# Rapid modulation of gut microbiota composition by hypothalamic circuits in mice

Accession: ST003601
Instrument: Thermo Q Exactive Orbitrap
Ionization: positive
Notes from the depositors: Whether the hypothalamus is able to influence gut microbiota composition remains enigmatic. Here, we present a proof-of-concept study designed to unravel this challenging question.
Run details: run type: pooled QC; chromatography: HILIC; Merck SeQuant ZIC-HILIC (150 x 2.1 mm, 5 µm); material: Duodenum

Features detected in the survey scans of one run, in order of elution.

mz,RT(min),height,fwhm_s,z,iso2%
357.249,15.28,6.1e4,38,-,-
173.128,15.28,5.2e4,42,-,-
171.113,15.28,4.1e4,83,-,-
267.172,15.28,3.8e4,144,-,-
426.321,15.28,3.7e4,96,-,-
75.057,15.28,3.7e4,424,-,-
109.076,15.28,3.7e4,80,-,-
179.118,15.28,3.3e4,93,-,-
150.128,15.28,2.8e4,45,-,-
121.076,15.28,2.6e4,29,-,-
159.124,15.28,2.5e4,13,-,-
240.170,15.34,4.3e5,16,-,-
326.182,15.34,2.5e5,13,-,-
188.139,15.34,1.9e5,16,-,-
359.240,15.34,9.8e4,19,-,-
432.280,15.34,5.7e4,125,-,-
181.097,15.34,3.3e4,109,-,-
114.076,15.34,3.3e4,29,-,-
210.124,15.34,3.1e4,74,-,-
319.140,15.39,8.1e5,16,1,-
184.108,15.39,6.4e4,32,-,-
200.103,15.39,5.2e4,106,-,-
189.135,15.44,1.1e5,13,-,-
114.099,15.44,9.0e4,74,-,-
375.235,15.44,7.3e4,22,-,-
332.237,15.44,3.4e4,13,-,-
288.203,15.55,1.2e6,32,1,-
317.218,15.55,4.9e5,13,-,-
227.125,15.55,3.8e5,54,-,-
66.034,15.55,2.1e5,360,-,-
361.244,15.55,2.0e5,13,-,-
347.228,15.55,1.9e5,13,-,-
389.250,15.55,9.9e4,16,-,-
356.192,15.55,8.9e4,13,-,-
505.280,15.55,7.1e4,13,-,-
158.964,15.55,4.8e4,48,-,-
227.916,15.55,3.9e4,45,-,-
168.113,15.55,2.7e4,38,-,-
190.097,15.60,1.7e5,19,-,-
83.081,15.60,1.2e5,39,-,-
478.744,15.60,1.1e5,13,-,-
114.034,15.60,1.1e5,77,-,-
213.983,15.60,4.2e4,42,-,-
72.044,15.60,3.5e4,87,-,-
330.279,15.60,3.3e4,109,-,-
383.203,15.71,1.9e5,16,-,-
384.771,15.71,9.3e4,19,-,-
239.149,15.71,3.9e4,164,-,-
142.097,15.71,3.4e4,58,-,-
115.050,15.71,3.4e4,93,-,-
201.991,15.71,2.6e4,45,-,-
639.574,15.71,2.5e4,38,-,-
144.982,15.77,1.1e6,42,-,-
74.060,15.77,8.6e5,26,-,-
151.035,15.77,8.3e5,42,1,15
141.113,15.77,7.5e5,16,-,-
79.990,15.77,5.4e5,16,-,-
107.967,15.77,3.3e5,38,-,-
165.051,15.77,2.3e5,45,-,-
374.239,15.77,1.3e5,16,-,-
192.062,15.77,1.0e5,51,-,-
152.036,15.77,9.8e4,45,-,-
168.025,15.77,5.8e4,42,-,-
291.032,15.77,5.2e4,48,-,-
174.124,15.77,4.9e4,26,-,-
123.040,15.77,3.7e4,45,-,-
292.227,15.77,3.7e4,32,-,-
172.956,15.77,3.4e4,42,-,-
170.041,15.77,3.2e4,19,-,-
241.002,15.77,3.2e4,42,-,-
150.091,15.77,2.7e4,71,-,-
137.046,15.82,1.5e6,45,-,-
255.145,15.82,8.3e5,13,-,-
345.224,15.82,9.8e4,13,-,-
464.253,15.82,8.8e4,13,-,-
142.948,15.82,5.5e4,35,-,-
94.045,15.82,5.0e4,51,-,-
132.107,15.82,4.9e4,22,-,-
371.240,15.82,3.5e4,32,-,-
154.086,15.82,3.5e4,427,-,-
175.954,15.82,3.4e4,42,-,-
192.944,15.82,3.4e4,38,-,-
167.048,15.82,3.3e4,45,-,-
390.300,15.82,3.1e4,38,-,-
110.008,15.82,2.9e4,45,-,-
347.229,15.87,2.3e5,16,-,-
388.255,15.87,2.1e5,16,-,-
342.177,15.87,1.1e5,13,-,-
414.271,15.87,5.9e4,19,-,-
114.035,15.87,5.4e4,64,-,-
231.170,15.87,5.1e4,71,-,-
80.948,15.87,4.8e4,42,-,-
190.107,15.87,2.6e4,29,-,-
170.092,15.92,1.4e6,16,1,-
271.152,15.92,4.3e5,16,2,-
260.197,15.98,1.4e6,13,-,-
79.990,15.98,5.6e5,13,-,-
541.298,15.98,2.2e5,16,-,-
418.266,15.98,1.9e5,16,-,-
148.993,15.98,1.0e5,48,-,-
259.086,16.03,1.1e6,13,1,-
141.113,16.03,6.2e5,19,-,-
72.081,16.03,4.3e5,16,-,-
492.242,16.03,7.6e4,29,2,-
324.166,16.08,6.8e4,13,-,-
110.071,16.14,1.4e6,16,1,-
178.059,16.14,1.4e6,16,-,-
118.079,16.14,6.4e5,16,-,-
157.074,16.14,4.0e5,16,-,-
164.085,16.14,4.0e5,16,-,-
187.070,16.14,2.9e5,19,-,-
311.146,16.14,2.6e5,10,-,-
333.128,16.14,1.2e5,13,-,-
164.091,16.14,1.2e5,16,-,-
269.135,16.14,9.1e4,13,-,-
375.235,16.14,8.0e4,16,-,-
256.001,16.14,7.6e4,23,-,-
312.177,16.14,7.5e4,61,-,-
224.051,16.14,5.4e4,16,-,-
339.142,16.14,5.2e4,13,-,-
167.093,16.14,4.1e4,13,-,-
249.145,16.14,3.2e4,22,-,-
245.972,16.14,2.8e4,19,-,-
67.042,16.19,3.2e5,19,-,-
200.041,16.19,2.2e5,23,-,-
306.159,16.19,2.0e5,16,-,-
156.082,16.19,1.7e5,16,-,-
317.218,16.19,1.2e5,16,-,-
194.033,16.19,7.6e4,13,-,-
409.244,16.25,1.1e5,13,-,-
277.983,16.25,3.9e4,16,-,-
124.087,16.30,2.0e5,23,-,-
274.212,16.30,1.5e5,13,-,-
209.052,16.30,6.4e4,26,-,-
228.128,16.30,3.3e4,67,-,-
76.039,16.35,1.1e6,29,-,-
110.060,16.35,1.2e5,96,-,-
227.139,16.35,3.4e4,29,-,-
85.061,16.35,3.0e4,55,-,-
211.108,16.35,3.0e4,51,-,-
73.084,16.35,3.0e4,55,-,-
93.065,16.35,2.9e4,77,-,-
111.055,16.41,9.9e5,23,1,-
147.076,16.41,4.7e5,26,1,-
118.066,16.41,3.0e5,16,-,-
161.128,16.41,2.7e5,13,-,-
253.129,16.41,1.6e5,23,-,-
215.139,16.41,9.5e4,29,-,-
140.071,16.41,6.5e4,151,-,-
511.096,16.41,5.7e4,19,-,-
213.123,16.41,5.2e4,16,-,-
883.471,16.41,3.9e4,19,-,-
192.077,16.41,3.4e4,22,-,-
140.107,16.41,3.3e4,48,-,-
138.055,16.41,3.2e4,42,-,-
245.186,16.41,2.9e4,19,-,-
122.027,16.41,2.7e4,35,-,-
347.229,16.46,1.9e5,16,-,-
175.108,16.46,1.3e5,19,-,-
303.202,16.46,9.6e4,13,-,-
197.101,16.51,1.2e6,16,1,-
349.230,16.51,1.1e6,13,-,-
176.116,16.51,8.3e5,13,-,-
489.114,16.51,4.7e5,19,1,-
83.058,16.51,4.3e5,51,-,-
130.097,16.51,3.4e5,13,-,-
371.212,16.51,2.5e5,13,-,-
158.092,16.51,2.0e5,13,-,-
358.185,16.51,9.9e4,16,-,-
275.043,16.51,8.0e4,16,-,-
184.144,16.51,8.0e4,16,-,-
212.139,16.51,4.9e4,55,-,-
295.068,16.51,4.7e4,16,-,-
758.568,16.51,3.4e4,61,-,-
72.081,16.57,5.3e5,151,-,-
375.235,16.57,2.1e5,16,-,-
278.153,16.57,1.2e5,19,-,-
219.083,16.57,1.1e5,16,-,-
260.096,16.57,9.2e4,19,-,-
213.075,16.57,8.5e4,16,-,-
207.109,16.57,4.6e4,13,-,-
297.025,16.57,3.9e4,16,-,-
400.320,16.57,2.8e4,55,-,-
185.116,16.57,2.7e4,19,-,-
170.092,16.62,1.0e6,16,-,-
274.187,16.62,8.4e5,22,1,-
141.113,16.62,7.2e5,74,-,-
361.198,16.62,1.2e5,13,-,-
282.078,16.62,9.9e4,19,-,-
191.139,16.62,4.4e4,13,-,-
126.128,16.62,3.6e4,19,-,-
95.063,16.62,3.5e4,42,-,-
476.306,16.62,2.6e4,106,-,-
257.124,16.67,9.6e5,13,-,-
246.181,16.67,4.7e5,10,-,-
67.042,16.67,3.8e5,543,-,-
338.182,16.67,1.8e5,16,-,-
260.171,16.67,1.2e5,29,-,-
241.129,16.67,1.0e5,13,-,-
181.133,16.67,1.0e5,19,-,-
137.107,16.67,2.5e4,32,-,-
114.100,16.73,6.4e4,51,-,-
290.182,16.73,3.5e4,13,-,-
217.105,16.73,3.0e4,93,-,-
123.055,16.78,7.3e5,93,-,-
317.218,16.78,1.9e5,16,-,-
249.096,16.78,1.0e5,13,-,-
285.666,16.78,7.6e4,13,-,-
298.151,16.78,6.9e4,13,-,-
338.207,16.78,5.1e4,13,-,-
374.239,16.78,5.0e4,13,-,-
172.956,16.78,4.7e4,32,-,-
241.002,16.78,3.6e4,13,-,-
662.571,16.78,3.3e4,112,-,-
150.128,16.78,3.1e4,58,-,-
113.090,16.78,3.0e4,32,-,-
186.087,16.78,2.9e4,45,-,-
194.048,16.78,2.9e4,16,-,-
570.324,16.84,4.2e5,19,1,-
347.229,16.84,1.5e5,16,-,-
294.217,16.84,1.1e5,13,-,-
285.119,16.84,8.4e4,10,-,-
333.192,16.84,6.2e4,13,-,-
186.124,16.84,5.7e4,55,-,-
242.150,16.84,5.2e4,61,-,-
171.113,16.84,4.9e4,74,-,-
134.071,16.84,3.5e4,138,-,-
186.076,16.84,2.7e4,35,-,-
214.647,16.89,4.9e5,19,2,-
242.642,16.89,1.8e5,16,2,-
333.213,16.89,1.1e5,16,-,-
373.219,16.89,7.5e4,22,-,-
172.108,16.89,4.0e4,119,-,-
357.249,16.94,1.1e6,16,1,-
136.048,16.94,5.3e5,29,-,-
272.171,16.94,3.7e5,13,-,-
169.095,16.94,3.6e5,16,-,-
146.165,16.94,3.3e5,16,-,-
129.102,16.94,2.9e5,26,-,-
191.077,16.94,2.4e5,16,-,-
343.209,16.94,2.3e5,16,-,-
148.110,16.94,2.3e5,19,-,-
137.103,16.94,1.9e5,16,-,-
216.207,16.94,1.6e5,13,-,-
187.180,16.94,1.6e5,13,-,-
247.037,16.94,1.5e5,16,-,-
315.201,16.94,1.4e5,13,-,-
154.124,16.94,9.7e4,16,-,-
264.027,16.94,6.8e4,16,-,-
152.022,16.94,6.7e4,29,-,-
342.177,16.94,6.1e4,13,-,-
267.062,16.94,5.7e4,16,-,-
209.103,16.94,5.3e4,13,-,-
167.081,16.94,4.7e4,154,-,-
269.019,16.94,4.3e4,13,-,-
390.300,16.94,3.7e4,112,-,-
95.056,16.94,3.6e4,125,-,-
95.063,16.94,3.3e4,32,-,-
286.009,16.94,3.0e4,13,-,-
156.113,16.94,2.6e4,42,-,-
232.165,17.00,2.6e5,13,-,-
386.239,17.00,7.7e4,13,-,-
237.009,17.00,6.8e4,13,-,-
276.054,17.00,4.8e4,16,-,-
121.084,17.00,4.2e4,74,-,-
288.666,17.00,3.8e4,13,-,-
183.113,17.00,3.4e4,87,-,-
228.171,17.00,3.0e4,29,-,-
268.163,17.05,4.9e4,13,-,-
85.084,17.05,3.1e4,39,-,-
185.128,17.10,8.8e5,16,2,-
246.181,17.10,6.9e5,19,1,-
369.249,17.10,3.0e5,16,1,-
81.043,17.10,9.0e4,116,-,-
120.095,17.10,7.7e4,87,-,-
288.228,17.10,4.0e4,22,-,-
291.032,17.10,3.7e4,74,-,-
205.155,17.16,1.8e5,13,-,-
123.594,17.16,1.7e5,13,-,-
241.129,17.16,1.2e5,13,-,-
475.241,17.16,1.1e5,16,-,-
173.128,17.16,1.0e5,35,-,-
133.097,17.16,9.8e4,29,-,-
506.300,17.16,4.8e4,13,-,-
103.123,17.16,4.2e4,29,-,-
72.044,17.16,3.2e4,39,-,-
639.574,17.16,2.8e4,129,-,-
147.984,17.16,2.6e4,61,-,-
257.124,17.21,4.4e5,13,-,-
329.193,17.21,1.1e5,13,-,-
373.313,17.21,2.5e4,48,-,-
345.213,17.26,6.8e4,22,-,-
157.061,17.26,2.5e4,26,-,-
74.060,17.32,1.1e6,501,-,-
260.197,17.32,2.6e5,13,-,-
244.165,17.32,9.9e4,16,-,-
180.087,17.32,9.7e4,23,-,-
177.061,17.32,8.6e4,10,-,-
132.107,17.32,5.8e4,45,-,-
187.144,17.32,5.0e4,26,-,-
154.097,17.32,4.3e4,151,-,-
144.138,17.32,3.2e4,64,-,-
168.065,17.32,2.9e4,29,-,-
173.043,17.32,2.8e4,22,-,-
128.071,17.37,8.3e5,35,1,-
146.081,17.37,6.5e5,16,-,-
156.072,17.37,3.5e5,19,-,-
176.113,17.37,3.0e5,19,-,-
114.063,17.37,2.3e5,135,-,-
317.193,17.37,1.9e5,13,-,-
162.076,17.37,1.9e5,19,-,-
203.139,17.37,1.8e5,19,-,-
161.092,17.37,1.7e5,16,-,-
70.065,17.37,1.6e5,39,-,-
133.032,17.37,1.2e5,16,-,-
83.041,17.37,1.2e5,26,-,-
110.060,17.37,1.1e5,61,-,-
152.054,17.37,7.8e4,23,-,-
114.055,17.37,7.5e4,128,-,-
105.070,17.37,7.1e4,263,-,-
114.034,17.37,6.7e4,23,-,-
217.154,17.37,6.2e4,93,-,-
213.123,17.37,5.5e4,19,-,-
127.050,17.37,5.2e4,80,-,-
152.059,17.37,5.1e4,61,-,-
123.092,17.37,4.4e4,260,-,-
154.072,17.37,4.3e4,96,-,-
135.088,17.37,3.9e4,67,-,-
170.081,17.37,3.9e4,157,-,-
174.149,17.37,3.0e4,51,-,-
172.097,17.37,2.8e4,55,-,-
115.050,17.37,2.7e4,90,-,-
118.123,17.37,2.5e4,74,-,-
111.055,17.42,1.2e6,16,1,-
115.087,17.42,6.3e5,19,-,-
121.065,17.42,5.1e5,16,-,-
118.066,17.42,5.1e5,16,-,-
125.071,17.42,3.9e5,16,-,-
227.125,17.42,3.9e5,64,1,-
177.102,17.42,2.3e5,19,-,-
160.076,17.42,1.8e5,19,-,-
338.182,17.42,1.7e5,16,-,-
215.139,17.42,1.3e5,39,-,-
144.081,17.42,1.3e5,16,-,-
229.154,17.42,9.7e4,19,-,-
149.074,17.42,8.9e4,16,-,-
161.107,17.42,8.5e4,45,-,-
222.149,17.42,7.0e4,64,-,-
192.077,17.42,6.4e4,77,-,-
185.092,17.42,5.9e4,45,-,-
227.139,17.42,5.7e4,35,-,-
231.170,17.42,5.5e4,48,-,-
210.112,17.42,4.8e4,203,-,-
126.091,17.42,4.7e4,684,-,-
199.108,17.42,4.7e4,347,-,-
179.118,17.42,4.6e4,112,-,-
113.107,17.42,4.5e4,23,-,-
156.102,17.42,4.1e4,93,-,-
138.055,17.42,4.0e4,254,-,-
170.117,17.42,4.0e4,228,-,-
188.128,17.42,3.9e4,45,-,-
190.107,17.42,3.8e4,77,-,-
202.144,17.42,3.5e4,71,-,-
114.128,17.42,3.4e4,23,-,-
145.097,17.42,3.3e4,93,-,-
137.107,17.42,3.3e4,235,-,-
168.113,17.42,3.0e4,26,-,-
181.097,17.42,3.0e4,42,-,-
225.123,17.42,3.0e4,32,-,-
208.133,17.42,2.9e4,87,-,-
224.128,17.42,2.8e4,26,-,-
112.039,17.42,2.7e4,61,-,-
186.076,17.42,2.6e4,16,-,-
115.073,17.48,3.4e4,161,-,-
169.133,17.48,2.8e4,93,-,-
284.135,17.59,2.7e5,13,-,-
158.912,17.59,2.9e4,38,-,-
141.113,17.64,5.9e5,26,-,-
288.228,17.64,2.5e5,16,-,-
243.108,17.64,2.5e5,22,-,-
114.063,17.64,1.9e5,83,-,-
142.939,17.64,9.3e4,87,-,-
301.187,17.64,6.1e4,13,-,-
218.150,17.64,5.9e4,16,-,-
183.965,17.64,5.1e4,119,-,-
186.087,17.64,3.2e4,286,-,-
173.043,17.64,3.0e4,161,-,-
270.119,17.69,2.4e5,19,-,-
235.080,17.69,8.1e4,16,-,-
213.639,17.69,7.4e4,16,-,-
260.171,17.69,6.9e4,19,-,-
292.101,17.69,5.8e4,19,-,-
213.098,17.74,7.8e5,16,1,-
289.187,17.74,1.7e5,16,-,-
265.090,17.80,7.7e4,19,-,-
138.103,17.80,3.0e4,74,-,-
476.306,17.80,2.9e4,35,-,-
195.993,17.80,2.9e4,32,-,-
104.071,17.85,1.2e6,74,-,-
94.062,17.85,2.9e5,13,-,-
